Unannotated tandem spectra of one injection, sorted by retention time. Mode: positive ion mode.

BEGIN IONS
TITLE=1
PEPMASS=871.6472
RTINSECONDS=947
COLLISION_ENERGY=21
101.0012 13
115.8470 13
116.1042 12
209.2009 100
225.0237 15
266.9841 18
316.7303 14
329.6839 13
344.0840 16
737.1476 13
871.6435 15
END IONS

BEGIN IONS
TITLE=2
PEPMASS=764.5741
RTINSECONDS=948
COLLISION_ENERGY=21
102.1277 100
764.5740 39
END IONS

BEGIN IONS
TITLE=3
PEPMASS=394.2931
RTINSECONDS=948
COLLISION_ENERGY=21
101.0218 32
149.0231 40
150.0271 71
151.0299 36
209.1174 100
END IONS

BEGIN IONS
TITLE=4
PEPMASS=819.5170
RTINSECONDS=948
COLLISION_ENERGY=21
117.3712 100
131.7798 99
END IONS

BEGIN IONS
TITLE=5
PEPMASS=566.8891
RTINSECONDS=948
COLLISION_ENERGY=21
108.8878 24
119.1040 27
158.9642 58
178.9361 31
282.2794 56
283.2806 39
299.3048 50
300.3085 63
309.3267 56
310.3099 48
310.3305 35
311.3139 100
316.1673 28
327.3382 57
328.3401 59
390.3328 29
430.9130 43
482.1235 31
END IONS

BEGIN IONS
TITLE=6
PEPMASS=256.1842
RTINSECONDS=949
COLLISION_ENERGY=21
125.1073 1
157.0793 1
174.1060 1
194.0094 4
256.1840 100
END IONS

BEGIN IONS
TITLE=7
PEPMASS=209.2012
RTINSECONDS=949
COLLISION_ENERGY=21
127.1230 1
149.0234 4
167.0337 1
209.2011 100
END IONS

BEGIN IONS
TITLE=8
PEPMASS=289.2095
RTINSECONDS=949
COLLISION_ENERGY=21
88.1120 100
92.8744 12
203.9681 11
275.0131 13
END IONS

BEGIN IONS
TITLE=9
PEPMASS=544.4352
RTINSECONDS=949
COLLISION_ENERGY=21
73.1010 55
106.1354 59
158.9646 100
177.9556 60
253.1864 66
END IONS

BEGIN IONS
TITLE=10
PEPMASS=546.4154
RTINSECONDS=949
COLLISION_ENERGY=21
78.8966 47
83.9992 50
149.9497 44
156.1383 100
259.9449 54
349.3660 47
503.5753 47
END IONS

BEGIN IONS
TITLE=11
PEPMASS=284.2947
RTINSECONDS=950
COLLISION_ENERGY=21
284.0555 2
284.2945 100
END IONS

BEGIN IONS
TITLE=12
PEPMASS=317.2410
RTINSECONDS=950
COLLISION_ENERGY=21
102.1276 100
198.1762 8
END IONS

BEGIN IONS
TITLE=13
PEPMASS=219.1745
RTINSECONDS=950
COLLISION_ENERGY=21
50.0110 2
141.0372 2
143.9290 2
151.8147 2
165.8029 2
177.0914 2
219.1743 100
END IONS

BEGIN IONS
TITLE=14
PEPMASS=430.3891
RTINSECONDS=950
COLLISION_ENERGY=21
60.0809 10
64.9775 14
158.9641 100
203.0854 20
311.2945 5
430.3894 8
END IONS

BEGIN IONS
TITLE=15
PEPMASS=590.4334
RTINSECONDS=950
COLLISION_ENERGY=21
102.1276 100
339.7224 12
384.4228 12
494.1569 15
590.4308 24
END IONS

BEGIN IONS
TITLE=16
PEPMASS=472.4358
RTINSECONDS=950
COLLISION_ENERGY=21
51.9717 47
51.9733 54
53.9425 44
54.9056 46
102.1277 100
163.0216 43
179.0871 46
410.2298 47
END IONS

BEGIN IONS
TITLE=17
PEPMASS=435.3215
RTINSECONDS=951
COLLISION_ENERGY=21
70.3684 32
75.8113 40
83.7543 32
89.9262 36
105.9850 46
148.2287 35
208.3736 38
298.4960 35
435.3248 100
END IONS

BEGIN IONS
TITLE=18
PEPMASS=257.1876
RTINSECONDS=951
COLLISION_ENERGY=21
50.0161 1
163.1462 1
194.0097 1
195.0130 2
257.1876 100
END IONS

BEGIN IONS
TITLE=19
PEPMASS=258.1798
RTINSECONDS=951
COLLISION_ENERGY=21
75.8957 3
103.8922 3
196.0054 10
202.0661 3
258.1790 100
END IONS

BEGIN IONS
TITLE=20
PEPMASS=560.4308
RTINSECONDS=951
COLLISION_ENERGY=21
158.9639 89
167.1558 48
170.1550 100
183.9312 43
316.7282 56
552.5766 52
END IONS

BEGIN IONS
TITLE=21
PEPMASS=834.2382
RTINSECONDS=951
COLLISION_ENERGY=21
109.8602 7
172.1695 20
265.9729 6
299.0625 10
355.0699 17
356.0698 12
357.0676 18
417.0373 7
673.8765 7
747.4920 9
834.2401 100
END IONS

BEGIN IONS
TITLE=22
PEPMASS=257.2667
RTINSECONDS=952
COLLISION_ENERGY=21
194.0095 1
195.0126 4
196.0049 1
257.2668 100
END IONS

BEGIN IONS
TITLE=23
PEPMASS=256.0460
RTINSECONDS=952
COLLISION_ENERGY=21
88.0757 7
125.1074 9
194.0092 51
256.0460 100
END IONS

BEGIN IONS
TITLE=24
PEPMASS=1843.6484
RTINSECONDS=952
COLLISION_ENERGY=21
167.5282 79
174.1580 70
262.0869 81
379.5081 82
477.4329 80
550.3145 89
1164.2506 84
1393.3009 100
END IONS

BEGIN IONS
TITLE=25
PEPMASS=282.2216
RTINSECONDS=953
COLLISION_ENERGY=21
55.2760 4
76.3602 4
118.1698 4
169.1561 4
214.5777 4
217.4981 4
238.5309 5
282.2218 100
END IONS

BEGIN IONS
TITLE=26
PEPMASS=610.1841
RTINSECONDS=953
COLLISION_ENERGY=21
137.9203 13
144.0223 13
221.0848 24
239.0955 20
285.0108 17
299.3058 13
311.3034 14
355.0702 91
537.5319 19
610.1857 100
END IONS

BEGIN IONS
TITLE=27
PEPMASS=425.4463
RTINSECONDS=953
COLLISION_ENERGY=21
60.8984 54
72.1053 61
100.9768 63
110.0782 57
158.9641 69
202.0900 100
376.6602 48
389.9780 64
END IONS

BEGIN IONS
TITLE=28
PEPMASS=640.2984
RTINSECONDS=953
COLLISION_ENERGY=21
102.1277 100
103.1313 20
107.9544 13
178.1854 15
316.7323 15
354.3140 15
END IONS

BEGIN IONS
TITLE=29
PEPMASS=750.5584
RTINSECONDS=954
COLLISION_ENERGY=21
88.1120 100
750.5582 61
END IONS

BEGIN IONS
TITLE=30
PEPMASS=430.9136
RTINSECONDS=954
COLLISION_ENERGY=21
60.0808 9
64.9775 13
98.9843 5
158.9640 100
430.9167 17
END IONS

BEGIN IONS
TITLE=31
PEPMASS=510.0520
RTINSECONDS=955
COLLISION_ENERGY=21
102.1280 100
104.8872 73
122.0139 70
126.1591 70
169.9664 77
316.8089 85
END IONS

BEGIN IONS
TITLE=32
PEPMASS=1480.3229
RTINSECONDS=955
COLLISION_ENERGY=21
269.1596 79
550.3126 76
566.5749 84
596.2681 76
784.7798 100
952.1199 76
1004.5681 91
1033.3263 88
END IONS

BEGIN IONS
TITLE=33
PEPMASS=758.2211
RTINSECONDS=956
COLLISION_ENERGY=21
80.9644 3
149.0449 7
149.1932 3
167.0554 4
184.0732 3
202.0887 6
221.0840 7
239.0947 6
281.0513 12
299.0615 30
341.0181 8
355.0706 11
359.0273 16
415.0366 13
429.0883 12
503.1060 8
566.3267 3
758.2214 100
END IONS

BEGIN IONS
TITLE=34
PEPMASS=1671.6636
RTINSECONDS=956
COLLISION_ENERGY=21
214.2324 100
251.6106 73
303.3336 81
306.1524 82
430.3529 87
500.4841 74
541.7894 85
612.7450 81
630.5724 76
658.9566 85
1464.0751 93
END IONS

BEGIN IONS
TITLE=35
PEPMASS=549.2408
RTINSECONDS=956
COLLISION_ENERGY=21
119.8345 66
124.1134 83
202.0656 100
203.0984 71
276.9633 71
315.3283 69
413.2661 97
END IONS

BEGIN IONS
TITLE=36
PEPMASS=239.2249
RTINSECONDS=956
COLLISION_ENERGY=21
81.9840 7
102.1277 100
189.1276 8
203.0978 7
239.2236 8
END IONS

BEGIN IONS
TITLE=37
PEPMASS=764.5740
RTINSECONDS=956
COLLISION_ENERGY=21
102.1276 100
764.5739 36
END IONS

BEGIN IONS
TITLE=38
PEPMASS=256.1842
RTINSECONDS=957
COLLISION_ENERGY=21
88.0757 1
125.1073 1
194.0093 5
256.1840 100
END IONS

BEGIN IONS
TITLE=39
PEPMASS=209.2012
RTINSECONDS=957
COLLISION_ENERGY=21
149.0233 5
167.0339 1
209.2011 100
END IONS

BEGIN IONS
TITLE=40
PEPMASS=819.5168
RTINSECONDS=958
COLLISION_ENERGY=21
156.1385 55
156.1746 100
165.1517 46
562.1584 51
695.5233 49
738.5040 46
END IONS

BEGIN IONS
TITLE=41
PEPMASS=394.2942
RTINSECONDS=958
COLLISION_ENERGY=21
150.0264 33
151.0293 25
163.0753 24
164.1721 26
209.1171 100
304.0077 26
325.3299 23
394.2968 29
END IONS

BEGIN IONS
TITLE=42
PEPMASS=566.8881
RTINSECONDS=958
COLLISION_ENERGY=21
64.9774 57
158.9643 70
202.0658 84
282.2805 81
282.2986 93
283.2822 95
310.3109 100
311.3141 50
327.3369 100
328.3391 50
357.8643 37
361.8157 43
430.9135 89
END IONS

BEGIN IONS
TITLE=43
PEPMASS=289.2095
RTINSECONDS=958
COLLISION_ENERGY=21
83.3971 8
87.7202 10
88.1120 100
131.6989 8
218.0386 8
END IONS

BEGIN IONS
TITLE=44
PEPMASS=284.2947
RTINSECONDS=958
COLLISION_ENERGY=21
88.0756 1
284.2946 100
END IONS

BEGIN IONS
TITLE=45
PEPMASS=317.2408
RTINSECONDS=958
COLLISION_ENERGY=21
80.0751 9
102.1276 100
109.8726 9
129.8775 9
176.0502 9
END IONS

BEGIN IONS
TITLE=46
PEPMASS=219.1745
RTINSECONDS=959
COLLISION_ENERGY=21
54.9601 2
131.0690 2
177.0912 2
201.7703 2
206.9432 2
219.1743 100
END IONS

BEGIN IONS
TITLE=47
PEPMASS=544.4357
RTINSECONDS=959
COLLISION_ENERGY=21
58.6775 29
84.2621 35
86.1588 35
169.1606 35
227.0834 100
234.5911 33
452.6281 33
END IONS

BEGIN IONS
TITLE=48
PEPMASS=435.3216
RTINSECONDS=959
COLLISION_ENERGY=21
103.9976 29
121.8490 24
235.8285 30
362.8456 26
433.6989 29
435.3263 100
END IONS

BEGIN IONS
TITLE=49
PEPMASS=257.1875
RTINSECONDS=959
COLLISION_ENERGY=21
111.8729 1
195.0127 3
196.0057 1
257.1874 100
END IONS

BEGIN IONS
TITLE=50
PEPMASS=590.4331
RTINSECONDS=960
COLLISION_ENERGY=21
76.9354 13
85.0626 14
100.8995 12
102.1277 100
112.8511 14
141.8559 15
157.1126 13
215.9277 13
236.1724 17
243.0014 13
406.9127 14
463.0044 16
535.0027 14
571.0089 14
590.4330 19
END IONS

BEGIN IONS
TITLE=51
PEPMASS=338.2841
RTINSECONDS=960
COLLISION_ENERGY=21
256.2635 78
303.3044 13
321.3156 15
338.2863 100
END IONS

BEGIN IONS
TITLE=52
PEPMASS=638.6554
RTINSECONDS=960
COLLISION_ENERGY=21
102.1277 100
103.1311 20
106.0920 12
120.0540 11
202.0657 20
213.7688 13
441.7668 13
538.5366 13
END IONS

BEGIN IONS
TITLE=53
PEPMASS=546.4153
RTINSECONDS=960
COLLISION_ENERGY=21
156.1388 100
197.8266 49
329.6919 45
342.1291 42
396.3402 46
END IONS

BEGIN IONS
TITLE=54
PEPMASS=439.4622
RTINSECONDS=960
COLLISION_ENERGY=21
56.0723 100
61.9243 96
77.1014 96
123.1439 93
END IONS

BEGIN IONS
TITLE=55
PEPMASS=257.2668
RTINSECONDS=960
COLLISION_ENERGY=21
65.0003 1
78.9135 1
85.0503 1
117.9421 1
177.0643 1
195.0129 4
196.0056 2
257.2669 100
END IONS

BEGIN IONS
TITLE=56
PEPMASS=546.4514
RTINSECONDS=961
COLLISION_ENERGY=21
81.9165 31
95.0915 27
100.8592 30
156.1384 100
486.4706 30
END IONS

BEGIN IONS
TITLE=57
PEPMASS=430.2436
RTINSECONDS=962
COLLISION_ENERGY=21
60.0808 16
64.9775 16
128.0646 5
158.9641 100
162.9704 5
212.9853 5
225.7877 6
232.2850 5
360.0280 9
430.2431 64
END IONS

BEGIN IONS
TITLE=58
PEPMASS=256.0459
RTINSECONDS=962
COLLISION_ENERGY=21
88.0757 8
125.1073 13
174.1063 9
194.0093 63
256.0461 100
END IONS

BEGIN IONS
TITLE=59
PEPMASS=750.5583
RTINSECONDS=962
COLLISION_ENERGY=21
88.1120 100
750.5583 59
END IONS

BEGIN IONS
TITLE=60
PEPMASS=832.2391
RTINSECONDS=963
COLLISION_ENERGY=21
115.9792 19
170.1902 35
239.0953 22
281.0507 21
355.0707 100
356.0721 41
693.4546 21
END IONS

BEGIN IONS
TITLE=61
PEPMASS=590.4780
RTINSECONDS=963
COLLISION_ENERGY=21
64.0951 21
102.1277 100
106.9647 17
125.8774 18
209.9263 17
339.7202 18
495.7841 19
END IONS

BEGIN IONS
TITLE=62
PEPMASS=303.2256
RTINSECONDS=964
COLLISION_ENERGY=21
66.0123 6
88.1122 11
102.1277 100
164.8870 7
END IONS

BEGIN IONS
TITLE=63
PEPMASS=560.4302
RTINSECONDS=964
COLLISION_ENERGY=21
86.8828 56
130.0567 53
133.0518 67
136.9422 56
158.9643 84
170.1538 100
384.4217 61
413.3406 55
END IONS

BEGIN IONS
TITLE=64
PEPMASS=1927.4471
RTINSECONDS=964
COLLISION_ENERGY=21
202.0899 100
296.2372 68
347.6773 63
357.4111 68
391.6451 60
960.8766 79
END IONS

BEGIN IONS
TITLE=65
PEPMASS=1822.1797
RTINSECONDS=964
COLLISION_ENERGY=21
161.8309 87
275.8990 87
593.9317 100
1126.5109 100
1822.1570 99
END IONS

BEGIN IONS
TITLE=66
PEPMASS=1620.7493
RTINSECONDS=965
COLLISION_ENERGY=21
165.6418 90
222.5136 93
239.4007 90
273.2946 86
307.9345 87
537.7389 91
694.6993 91
729.0066 98
781.4639 88
1029.4688 99
1341.3176 97
1504.6829 100
END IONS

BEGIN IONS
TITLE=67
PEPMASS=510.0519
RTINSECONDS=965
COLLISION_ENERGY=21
162.0186 14
203.0849 100
229.1824 17
253.0781 19
293.0872 14
352.8061 14
417.4259 16
END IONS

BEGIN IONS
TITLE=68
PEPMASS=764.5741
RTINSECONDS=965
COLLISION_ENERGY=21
102.1277 100
764.5739 37
END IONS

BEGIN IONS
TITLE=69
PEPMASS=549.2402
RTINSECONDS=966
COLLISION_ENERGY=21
222.0699 60
336.9359 72
350.0993 81
408.4280 80
413.2657 100
458.4241 64
514.2512 76
END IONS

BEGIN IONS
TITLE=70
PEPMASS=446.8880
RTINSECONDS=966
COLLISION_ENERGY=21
59.0612 42
76.0168 47
96.0694 49
149.0234 79
174.9382 100
366.6821 48
END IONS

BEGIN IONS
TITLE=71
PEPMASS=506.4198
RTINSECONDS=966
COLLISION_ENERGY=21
142.8992 81
188.0008 80
339.2642 82
380.7924 100
381.2172 80
END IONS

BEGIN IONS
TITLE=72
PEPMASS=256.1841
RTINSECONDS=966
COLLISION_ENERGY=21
125.1071 1
194.0093 5
256.1840 100
END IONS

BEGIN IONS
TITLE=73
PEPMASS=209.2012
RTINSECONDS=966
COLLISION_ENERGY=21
149.0233 5
167.0338 1
209.2011 100
END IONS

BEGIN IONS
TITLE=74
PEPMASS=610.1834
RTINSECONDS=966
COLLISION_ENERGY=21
74.0964 10
138.8968 10
149.1929 11
263.1056 10
269.1921 10
285.0106 15
299.0625 15
299.3067 13
355.0698 100
537.5371 10
557.5453 10
610.1818 90
END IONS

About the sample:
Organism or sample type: Homo sapiens; human cytomegalovirus
Instrument: Thermo Orbitrap Exploris 240
Sample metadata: treatment: HCMV infection with vehicle (water); material: cultured primary fibroblast cells; strain: primary human foreskin fibroblasts (HFF); time: 72 hours post infection; method: positive mode, reversed phase C18; chromatography: Reversed phase; Phenomenex Kinetex C18 (100 x 2.1mm,2.6um)
Data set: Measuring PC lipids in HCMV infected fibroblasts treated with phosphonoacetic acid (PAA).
